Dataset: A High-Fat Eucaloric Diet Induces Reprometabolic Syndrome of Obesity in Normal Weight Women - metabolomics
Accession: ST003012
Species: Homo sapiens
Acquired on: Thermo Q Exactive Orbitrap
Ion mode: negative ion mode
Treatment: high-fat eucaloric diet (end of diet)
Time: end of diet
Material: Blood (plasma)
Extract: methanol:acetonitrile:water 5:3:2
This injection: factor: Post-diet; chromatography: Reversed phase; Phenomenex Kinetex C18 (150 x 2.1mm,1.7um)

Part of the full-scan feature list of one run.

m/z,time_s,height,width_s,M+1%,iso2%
542.892,99,8.1e4,3,-,-
488.920,99,6.0e4,4,-,-
294.964,99,5.1e4,6,-,-
400.946,99,4.9e4,4,-,-
610.880,99,4.8e4,3,-,-
430.936,99,4.6e4,4,-,-
444.952,99,4.3e4,6,-,-
452.902,99,3.1e4,3,-,-
434.949,99,2.7e4,2,-,-
338.969,99,2.5e4,2,-,-
498.924,99,2.4e4,2,-,-
496.908,99,2.4e4,2,-,-
408.915,99,2.3e4,2,-,-
468.897,99,2.3e4,1,-,-
586.897,99,2.3e4,2,-,-
210.962,99,3.1e5,4,-,-
224.978,99,3.0e5,5,-,-
308.940,99,2.8e5,3,-,-
332.922,99,2.6e5,3,-,-
376.928,99,2.6e5,4,-,-
362.912,99,2.4e5,3,-,-
322.956,99,2.3e5,4,9,16
430.899,99,1.3e5,2,-,-
318.943,99,1.0e5,3,-,-
392.902,99,1.0e5,2,-,-
406.917,99,9.9e4,3,-,-
213.085,99,9.9e4,16,-,-
264.971,99,8.6e4,3,-,-
416.920,99,7.6e4,2,-,-
498.887,99,7.6e4,2,-,-
514.860,99,7.5e4,2,-,-
528.877,99,7.4e4,2,-,-
474.905,99,7.4e4,3,-,-
400.910,99,7.3e4,3,-,-
420.933,99,6.9e4,3,-,-
362.949,99,6.1e4,4,-,-
386.931,99,6.1e4,2,-,-
288.953,99,6.1e4,3,-,-
580.890,99,5.2e4,3,-,-
484.871,99,5.1e4,3,-,-
468.876,99,4.8e4,2,-,-
378.924,99,4.7e4,3,-,-
552.838,99,4.6e4,2,-,-
432.894,99,4.4e4,2,-,-
566.874,99,4.4e4,2,-,-
372.915,99,4.2e4,3,-,-
596.864,99,4.2e4,2,-,-
254.968,99,3.7e4,4,-,-
582.848,99,3.6e4,2,-,-
446.911,99,3.6e4,3,-,-
536.864,99,3.6e4,3,-,-
572.882,99,3.4e4,3,-,-
482.892,99,3.3e4,2,-,-
310.938,99,3.3e4,4,-,-
462.886,99,3.2e4,2,-,-
232.966,99,3.1e4,3,-,-
384.915,99,3.1e4,4,-,-
566.853,99,3.0e4,2,-,-
249.964,99,2.9e4,4,-,-
598.822,99,2.8e4,2,-,-
498.866,99,2.7e4,2,-,-
484.908,99,2.7e4,2,-,-
490.879,99,2.4e4,2,-,-
414.905,99,2.3e4,2,-,-
438.887,99,2.0e4,2,-,-
250.955,100,1.0e5,4,-,-
460.889,100,8.3e4,2,-,-
324.914,100,6.5e4,3,-,-
364.908,100,4.1e4,3,-,-
544.851,100,3.6e4,2,-,-
530.835,100,3.6e4,2,-,-
296.923,100,3.5e4,3,-,-
476.863,100,3.3e4,2,-,-
522.848,100,3.2e4,3,-,-
196.946,100,3.9e5,4,-,-
294.924,100,2.7e5,3,-,-
348.896,100,2.0e5,4,-,-
378.886,100,1.3e5,3,-,-
334.917,100,1.2e5,3,-,-
446.874,100,9.8e4,3,-,-
220.965,100,9.8e4,5,-,-
310.898,100,9.7e4,3,-,-
432.858,100,8.3e4,3,-,-
416.884,100,8.2e4,3,-,-
388.889,100,7.9e4,4,-,-
418.879,100,7.4e4,3,-,-
402.905,100,6.7e4,3,-,-
240.952,100,6.0e4,3,-,-
182.967,100,5.8e4,5,-,-
554.796,100,5.0e4,2,-,-
484.850,100,4.8e4,3,-,-
338.930,100,4.6e4,3,-,-
500.845,100,4.5e4,3,-,-
462.848,100,4.4e4,2,-,-
622.783,100,4.1e4,2,-,-
538.822,100,3.9e4,3,-,-
448.832,100,3.9e4,2,-,-
454.861,100,3.7e4,4,-,-
370.899,100,3.7e4,4,-,-
472.850,100,3.6e4,2,-,-
568.811,100,3.3e4,2,-,-
400.889,100,3.2e4,4,-,-
316.927,100,3.1e4,6,-,-
215.129,100,2.9e4,3,-,-
448.870,100,2.9e4,2,-,-
380.883,100,2.8e4,3,-,-
502.841,100,2.7e4,2,-,-
638.757,100,2.6e4,2,-,-
198.945,100,2.6e4,3,-,-
129.975,100,2.6e4,4,-,-
456.876,100,2.4e4,2,-,-
116.053,100,2.2e4,39,-,-
114.038,100,2.1e4,5,-,-
158.006,100,1.9e4,4,-,-
280.909,100,3.2e5,3,-,-
130.956,100,2.4e5,4,-,-
236.939,100,1.8e5,4,-,-
252.914,100,1.6e5,4,-,-
320.901,100,1.5e5,4,-,-
218.963,100,1.3e5,4,-,-
364.870,100,1.2e5,3,-,-
296.883,100,1.2e5,3,-,-
336.875,100,1.2e5,3,-,-
304.927,100,9.4e4,4,-,-
226.936,100,8.8e4,3,-,-
114.979,100,8.2e4,4,-,-
404.863,100,7.8e4,3,-,-
129.962,100,7.7e4,4,-,-
350.891,100,7.6e4,3,-,-
386.873,100,6.1e4,4,-,-
470.834,100,5.4e4,3,-,-
420.837,100,5.4e4,2,-,-
486.809,100,4.8e4,2,-,-
434.853,100,4.2e4,2,-,-
570.770,100,4.1e4,2,-,-
282.906,100,4.0e4,3,-,-
366.867,100,4.0e4,2,-,-
332.901,100,3.7e4,4,-,-
394.860,100,3.6e4,2,-,-
380.844,100,3.5e4,2,-,-
516.819,100,3.0e4,2,-,-
500.824,100,2.8e4,2,-,-
416.863,100,2.6e4,3,-,-
298.881,100,2.6e4,2,-,-
502.783,100,2.2e4,2,-,-
214.919,100,1.9e4,2,-,-
100.963,101,2.3e5,5,-,-
168.951,101,1.2e5,6,-,-
212.921,101,1.1e5,3,-,-
158.969,101,4.2e4,4,-,-
352.849,101,3.7e4,2,-,-
184.925,101,3.0e4,3,-,-
132.029,101,2.5e4,6,-,-
128.963,101,2.1e4,2,-,-
344.907,101,1.8e4,2,-,-
338.874,101,1.8e4,2,-,-
143.970,101,1.8e4,2,-,-
268.888,101,6.3e4,3,-,-
200.889,101,3.9e4,4,-,-
418.821,101,3.4e4,2,-,-
350.833,101,2.7e4,2,-,-
346.865,101,2.5e4,2,-,-
250.898,102,2.1e5,4,-,-
144.953,102,1.4e5,4,-,-
318.886,102,1.3e5,3,-,-
128.979,102,8.9e4,6,-,-
334.860,102,8.1e4,3,-,-
229.060,102,6.5e4,4,-,-
402.847,102,5.6e4,3,-,-
266.872,102,5.4e4,3,-,-
262.904,102,4.4e4,3,-,-
118.930,102,4.3e4,4,-,-
330.891,102,3.9e4,3,-,-
183.138,102,3.7e4,2,-,-
264.914,102,3.7e4,3,-,-
252.896,102,2.9e4,3,-,-
374.852,102,2.5e4,2,-,-
300.860,102,2.3e4,2,-,-
306.865,102,2.3e4,2,-,-
142.025,102,2.2e4,4,-,-
179.941,102,2.2e4,3,-,-
442.840,102,2.1e4,2,-,-
243.075,102,1.8e4,2,-,-
135.044,102,1.6e4,4,-,-
260.945,102,1.3e4,2,-,-
234.924,102,2.2e5,5,-,-
76.987,102,1.5e5,11,-,-
256.920,102,1.1e5,7,-,-
192.957,102,7.9e4,6,-,-
302.912,102,7.8e4,6,-,-
257.066,102,6.8e4,5,-,-
216.898,102,6.8e4,4,-,-
222.903,102,5.6e4,4,-,-
284.886,102,5.4e4,3,-,-
290.891,102,4.9e4,3,-,-
248.940,102,4.6e4,8,-,-
246.930,102,3.8e4,4,-,-
160.949,102,3.5e4,3,-,-
274.917,102,3.5e4,6,-,-
268.912,102,3.5e4,4,-,-
180.939,102,3.4e4,4,-,-
340.881,102,3.4e4,3,-,-
294.875,102,3.1e4,3,-,-
146.101,102,2.9e4,7,-,-
314.917,102,2.7e4,4,-,-
316.886,102,2.6e4,3,-,-
358.878,102,2.6e4,3,-,-
194.936,102,2.5e4,2,-,-
325.054,102,2.5e4,3,-,-
131.045,102,2.5e4,5,-,-
106.013,102,2.0e4,3,-,-
362.863,102,2.0e4,2,-,-
215.044,102,1.9e4,3,-,-
346.889,102,1.9e4,2,-,-
288.875,102,1.7e4,2,-,-
290.860,102,1.5e4,2,-,-
144.029,102,1.2e4,2,-,-
239.093,102,3.3e5,2,12,-
88.987,102,2.7e4,6,-,-
324.907,102,2.7e4,2,-,-
123.979,102,2.4e4,4,-,-
221.121,102,2.1e4,7,-,-
122.035,103,2.2e5,4,-,-
229.144,103,8.9e4,5,-,-
188.071,103,3.1e5,2,-,-
149.060,104,3.3e5,2,-,-
232.059,104,1.5e5,2,-,-
150.946,104,7.7e4,7,-,-
114.030,104,2.5e4,10,-,-
191.019,104,2.3e4,4,-,-
145.097,104,4.0e5,11,-,-
171.102,104,3.5e5,4,11,-
214.145,104,2.7e5,2,-,-
159.102,104,2.2e5,2,-,-
241.092,104,1.8e5,7,-,-
200.923,104,1.4e5,7,-,-
134.046,104,1.4e5,2,-,-
206.929,104,9.0e4,8,-,-
174.107,104,7.5e4,7,-,-
141.029,104,6.0e4,11,-,-
222.872,104,5.7e4,9,-,-
219.077,104,5.0e4,2,-,-
73.039,104,4.2e4,11,-,-
96.959,104,4.2e4,2,-,-
215.129,104,3.9e4,5,-,-
112.003,104,3.5e4,14,-,-
187.097,104,3.4e4,2,-,-
177.967,104,3.4e4,5,-,-
116.079,104,3.3e4,3,-,-
73.015,104,3.0e4,45,-,-
272.901,104,2.8e4,4,-,-
225.064,104,3.3e5,2,18,-
287.044,104,2.1e5,2,-,-
299.071,104,2.0e5,2,-,-
152.046,104,1.5e5,6,-,-
241.039,104,1.3e5,2,-,-
178.066,104,1.3e5,1,-,-
262.621,104,1.1e5,1,-,-
127.112,104,1.1e5,1,-,-
245.140,104,1.0e5,1,-,-
293.052,104,9.1e4,2,-,-
169.086,104,9.0e4,2,-,-
315.182,104,8.6e4,1,-,-
116.049,104,7.0e4,2,-,-
309.026,104,6.5e4,2,-,-
227.129,104,5.9e4,5,-,-
265.057,104,5.4e4,1,-,-
164.071,104,4.5e4,3,-,-
347.003,104,4.5e4,4,-,-
339.058,104,4.4e4,1,-,-
153.030,104,4.3e4,7,-,-
149.035,104,4.2e4,4,-,-
355.032,104,3.8e4,1,-,-
301.060,104,3.3e4,1,-,-
181.072,104,3.1e4,2,-,-
180.041,104,2.9e4,2,-,-
209.068,104,2.9e4,2,-,-
99.027,104,2.8e4,7,-,-
207.052,104,2.3e4,3,-,-
243.160,105,1.8e5,3,-,-
119.024,105,1.1e5,6,-,-
166.061,105,1.1e5,6,-,-
126.030,105,8.5e4,8,-,-
150.030,105,7.5e4,7,-,-
135.019,105,6.2e4,7,-,-
170.056,105,4.1e4,8,-,-
126.018,105,4.0e4,8,-,-
256.156,105,3.9e4,1,-,-
69.016,105,3.7e4,8,-,-
167.045,105,3.5e4,3,-,-
85.039,105,3.4e4,8,-,-
162.030,105,3.4e4,4,-,-
177.041,105,3.4e4,4,-,-
139.014,105,3.2e4,5,-,-
188.057,105,3.0e4,4,-,-
142.061,105,2.7e4,3,-,-
155.107,105,2.6e4,1,-,-
147.030,105,2.5e4,2,-,-
311.666,105,2.7e5,2,-,-
228.160,105,1.8e5,2,-,-
385.170,105,1.4e5,3,-,-
247.137,105,7.1e4,2,-,-
539.251,105,6.0e4,2,-,-
182.056,105,4.5e4,7,-,-
149.936,105,2.4e4,3,-,-
193.926,105,2.3e4,4,-,-
213.022,106,3.8e5,2,-,-
179.057,106,2.3e5,2,-,-
241.145,106,1.6e5,5,-,-
235.064,106,4.4e4,3,-,-
137.054,106,3.7e4,4,-,-
217.073,106,3.0e4,3,-,-
149.054,106,2.9e4,4,-,-
214.939,106,2.7e4,6,-,-
140.034,106,2.7e4,7,-,-
158.035,106,2.3e4,3,-,-
107.024,106,3.7e5,7,-,-
125.034,106,2.8e5,10,-,-
383.154,106,2.8e5,1,-,-
171.048,106,2.6e5,4,15,-
140.045,106,1.9e5,8,-,-
139.050,106,1.3e5,6,-,-
98.035,106,1.2e5,7,-,-
129.029,106,1.2e5,15,-,-
104.024,106,1.0e5,5,-,-
201.113,106,8.1e4,3,-,-
387.185,106,7.4e4,1,-,-
305.179,106,7.4e4,1,-,-
193.073,106,6.7e4,7,-,-
120.019,106,6.0e4,9,-,-
239.129,106,4.9e4,4,-,-
96.019,106,4.6e4,7,-,-
98.043,106,4.5e4,8,-,-
183.102,106,4.4e4,6,-,-
168.041,106,4.2e4,5,-,-
66.008,106,3.9e4,4,-,-
153.066,106,3.9e4,6,-,-
176.046,106,3.7e4,4,-,-
167.057,106,3.5e4,4,-,-
249.080,106,3.1e4,2,-,-
156.041,106,3.1e4,8,-,-
262.928,106,3.1e4,4,-,-
280.622,106,2.7e5,1,-,-
152.977,106,2.7e5,13,-,-
121.039,106,2.3e5,6,-,-
108.019,106,2.3e5,8,-,-
464.302,106,1.8e5,2,30,-
184.949,106,1.7e5,7,-,-
218.950,106,1.7e5,8,-,-
173.957,106,1.7e5,8,16,-
263.129,106,1.6e5,2,-,-
100.984,106,1.5e5,7,-,-
96.976,106,1.4e5,5,-,-
261.153,106,1.3e5,2,-,-
159.113,106,1.1e5,7,-,-
156.954,106,1.1e5,4,-,-
132.922,106,9.4e4,14,-,-
237.062,106,9.2e4,3,-,-
125.071,106,9.0e4,4,-,-
253.057,106,8.3e4,3,-,-
210.913,106,8.2e4,8,-,-
156.000,106,8.0e4,23,-,-
195.086,106,7.8e4,5,-,-
255.160,106,7.3e4,7,-,-
113.071,106,7.2e4,4,-,-
272.884,106,7.1e4,5,-,-
137.046,106,7.1e4,6,-,-
94.028,106,6.9e4,12,-,-
191.057,106,6.8e4,4,-,-
152.938,106,6.5e4,8,-,-
151.061,106,6.3e4,5,-,-
164.964,106,6.0e4,8,-,-
202.073,106,5.7e4,6,-,-
204.913,106,5.7e4,7,-,-
84.019,106,5.6e4,6,-,-
79.029,106,5.3e4,5,-,-
94.040,106,5.2e4,5,-,-
243.909,106,4.9e4,5,-,-
189.058,106,4.7e4,6,-,-
168.077,106,4.7e4,7,-,-
191.093,106,4.6e4,5,-,-
192.077,106,4.6e4,5,-,-
201.078,106,4.5e4,5,-,-
90.008,106,4.5e4,5,-,-
126.055,106,4.3e4,7,-,-
150.961,106,4.3e4,7,-,-
234.976,106,4.3e4,7,-,-
115.029,106,4.1e4,3,-,-
253.145,106,4.0e4,4,-,-
169.123,106,4.0e4,1,-,-
124.039,106,4.0e4,7,-,-
166.936,106,3.9e4,7,-,-
214.073,106,3.9e4,2,-,-
160.938,106,3.8e4,5,-,-
235.974,106,3.8e4,6,-,-
206.944,106,3.8e4,5,-,-
178.933,106,3.7e4,5,-,-
139.061,106,3.7e4,3,-,-
158.126,106,3.6e4,2,-,-
160.062,106,3.5e4,2,-,-
